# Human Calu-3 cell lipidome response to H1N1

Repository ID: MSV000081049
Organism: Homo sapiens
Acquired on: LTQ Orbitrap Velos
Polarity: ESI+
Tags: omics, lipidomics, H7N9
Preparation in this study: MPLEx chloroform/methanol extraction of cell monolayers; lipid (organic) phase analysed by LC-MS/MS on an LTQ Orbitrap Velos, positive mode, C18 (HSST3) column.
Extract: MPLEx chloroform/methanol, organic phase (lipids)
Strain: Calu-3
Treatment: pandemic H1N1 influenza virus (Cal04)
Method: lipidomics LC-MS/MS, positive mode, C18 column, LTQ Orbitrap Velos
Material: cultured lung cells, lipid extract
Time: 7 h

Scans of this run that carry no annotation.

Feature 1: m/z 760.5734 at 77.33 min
• 183.9792	100
• 505.2446	5
• 547.4123	5
• 702.5173	6
• 742.8025	7
• 743.6562	7

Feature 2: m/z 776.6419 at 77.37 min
• 183.9602	100
• 185.0559	5
• 591.3975	10
• 716.5858	5
• 733.5659	7
• 758.5118	10

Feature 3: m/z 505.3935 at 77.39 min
• 367.3800	6
• 411.2767	7
• 429.3157	14
• 445.4978	38
• 447.2266	45
• 459.4803	12
• 464.4373	7
• 469.4317	18
• 470.2195	9
• 486.7341	7
• 487.4121	100
• 488.4695	30
• 496.2841	17
• 497.0424	22

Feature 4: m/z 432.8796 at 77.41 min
• 208.9935	11
• 210.9593	12
• 318.8996	13
• 320.8801	100
• 322.9153	73
• 414.3951	7
• 415.2993	22

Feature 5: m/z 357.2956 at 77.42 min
• 95.0843	9
• 107.0834	6
• 109.1000	13
• 115.0374	100
• 123.1166	7
• 133.0468	7
• 266.9962	8
• 285.0056	10
• 287.0038	37
• 296.2928	7
• 314.9200	15
• 315.0098	8
• 332.9335	16
• 339.2257	10

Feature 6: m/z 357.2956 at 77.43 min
• 112.9870	9
• 114.9604	35
• 133.0581	12
• 227.0215	16
• 245.1802	100
• 265.2823	14
• 283.3279	13
• 297.1119	28
• 299.2248	9
• 311.0411	12
• 315.2480	12
• 321.1347	11
• 339.1972	77
• 340.0911	41

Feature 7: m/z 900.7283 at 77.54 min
• 184.0338	92
• 599.6680	10
• 601.6903	49
• 602.7750	10
• 603.6053	23
• 621.7314	13
• 841.0193	29
• 841.6395	100
• 842.3228	17
• 864.3673	12
• 868.8480	12
• 882.1963	12
• 883.0227	69
• 883.9005	72

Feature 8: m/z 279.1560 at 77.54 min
• 95.0842	32
• 109.0999	28
• 121.0995	22
• 123.1153	21
• 135.1150	17
• 149.0213	100
• 201.0435	50
• 206.9710	28
• 207.9707	26
• 218.9054	17
• 219.0367	56
• 222.9736	22
• 261.1586	23
• 261.2122	19

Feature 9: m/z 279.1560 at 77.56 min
• 113.1116	6
• 148.9890	20
• 167.1371	15
• 177.0736	8
• 178.1182	5
• 195.0755	10
• 205.1248	72
• 219.0412	31
• 221.0347	8
• 224.2456	7
• 233.0680	7
• 237.1278	18
• 251.0762	9
• 261.1891	100

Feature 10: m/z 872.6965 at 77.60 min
• 184.0007	100
• 392.3883	4
• 490.4066	6
• 492.5177	8
• 575.5961	11
• 687.9470	5
• 748.9316	5
• 812.8514	4
• 813.7230	7
• 836.5684	5
• 843.0543	5
• 854.3666	16
• 855.0945	24
• 855.8739	18

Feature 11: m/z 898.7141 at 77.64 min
• 184.0995	100
• 492.4233	26
• 520.5280	12
• 577.7247	8
• 593.4373	10
• 599.6279	22
• 601.6617	22
• 837.7660	14
• 838.9246	9
• 839.6130	16
• 856.0508	10
• 880.2451	11
• 881.5994	92
• 882.2078	12

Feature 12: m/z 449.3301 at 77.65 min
• 142.1395	5
• 177.1796	5
• 245.2090	5
• 291.2380	11
• 389.1796	40
• 390.1158	6
• 391.1803	40
• 393.2677	9
• 405.3560	12
• 406.1687	6
• 408.4482	6
• 413.2618	6
• 431.3966	100
• 432.3654	21

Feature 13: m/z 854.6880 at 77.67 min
• 183.9779	38
• 769.7615	7
• 794.6586	9
• 795.6985	100
• 796.7806	4
• 836.4235	12
• 837.6638	17

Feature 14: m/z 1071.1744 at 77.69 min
• 390.0945	100
• 450.0847	30
• 456.3673	35
• 555.6112	26
• 600.1992	20
• 621.5892	20
• 946.7604	18
• 1011.0072	19
• 1026.5505	17
• 1027.7657	19
• 1033.6609	19
• 1036.3396	24
• 1053.0973	43
• 1053.7776	38

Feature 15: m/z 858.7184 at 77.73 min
• 184.0186	100
• 185.0128	5
• 841.5830	7

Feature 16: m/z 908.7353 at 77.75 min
• 184.0759	71
• 594.5726	11
• 607.6870	18
• 625.6456	14
• 627.7018	8
• 723.3162	8
• 724.3010	8
• 725.7572	20
• 848.7653	51
• 849.7799	100
• 850.8319	20
• 870.6117	8
• 890.7043	31
• 899.3563	11

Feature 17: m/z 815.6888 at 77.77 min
• 184.0884	100
• 424.8453	6
• 441.3832	6
• 506.5585	6
• 543.3334	6
• 559.5211	6
• 630.6030	6
• 737.5149	6
• 755.4563	6
• 756.5387	16
• 757.2200	7
• 780.6992	7
• 797.6697	46
• 798.6240	10

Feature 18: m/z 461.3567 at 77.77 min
• 95.0844	9
• 97.0998	8
• 109.0998	5
• 121.0993	5
• 123.0784	4
• 137.9986	18
• 138.9816	4
• 149.0214	37
• 149.1298	6
• 161.9973	6
• 179.0242	9
• 222.9732	100
• 223.9742	21
• 224.9750	20

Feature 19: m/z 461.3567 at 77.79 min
• 155.1557	7
• 289.2089	15
• 303.2239	17
• 333.2349	7
• 401.2153	41
• 402.2448	7
• 403.2997	57
• 405.2762	7
• 425.7094	12
• 443.3392	56
• 444.2503	36
• 445.0033	8
• 459.2015	10
• 461.3614	100

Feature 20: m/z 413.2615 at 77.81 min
• 195.1081	8
• 255.2259	14
• 269.2527	26
• 301.1523	100
• 325.0599	14
• 352.0960	8
• 353.2744	41
• 354.2358	8
• 355.1922	28
• 367.3419	8
• 371.0705	16
• 394.3186	10
• 395.3394	90
• 396.2010	12

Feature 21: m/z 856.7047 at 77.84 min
• 184.0218	100

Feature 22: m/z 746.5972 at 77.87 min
• 184.0006	100
• 547.4780	7
• 605.6793	22
• 728.8013	7
• 729.6082	6

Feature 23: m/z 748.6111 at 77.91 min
• 184.0365	100
• 185.1069	7
• 364.3229	12
• 385.2230	5
• 730.2343	9
• 731.3943	6

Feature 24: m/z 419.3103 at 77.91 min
• 109.0995	11
• 123.1151	8
• 135.0785	22
• 149.0212	100
• 179.2007	4
• 187.9103	5
• 222.9722	10
• 224.9768	5
• 264.9828	7
• 266.0591	5
• 334.7939	4
• 350.3066	4
• 360.8360	21
• 361.1643	12

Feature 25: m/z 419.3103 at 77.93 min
• 127.0512	42
• 148.9070	11
• 275.0379	100
• 293.1309	37
• 359.0778	12
• 361.1965	6
• 401.2623	22
• 402.1743	10

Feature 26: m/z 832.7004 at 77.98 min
• 184.0097	100
• 185.0528	14
• 814.6819	7
• 815.7540	5

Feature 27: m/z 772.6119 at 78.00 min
• 184.0763	100
• 508.3399	7
• 687.3910	6
• 712.6259	8
• 713.7250	15
• 729.5654	10
• 754.5911	7
• 755.3138	18
• 763.9949	7

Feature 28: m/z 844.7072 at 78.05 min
• 184.0013	100
• 185.0431	6
• 573.5683	4
• 656.5276	5
• 659.6975	5
• 727.9829	6
• 746.8170	5
• 784.4429	8
• 785.6631	19
• 786.6428	7
• 826.6206	20
• 827.7795	9
• 829.4048	7
• 835.8112	5

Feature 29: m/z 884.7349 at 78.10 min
• 184.0486	100
• 184.9966	5
• 824.7460	9
• 866.3387	7

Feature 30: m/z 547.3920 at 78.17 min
• 305.1258	100
• 323.2397	23
• 417.2494	6
• 435.2478	56
• 487.3206	11
• 489.1669	10
• 528.7507	6
• 529.4493	23
• 530.4529	60
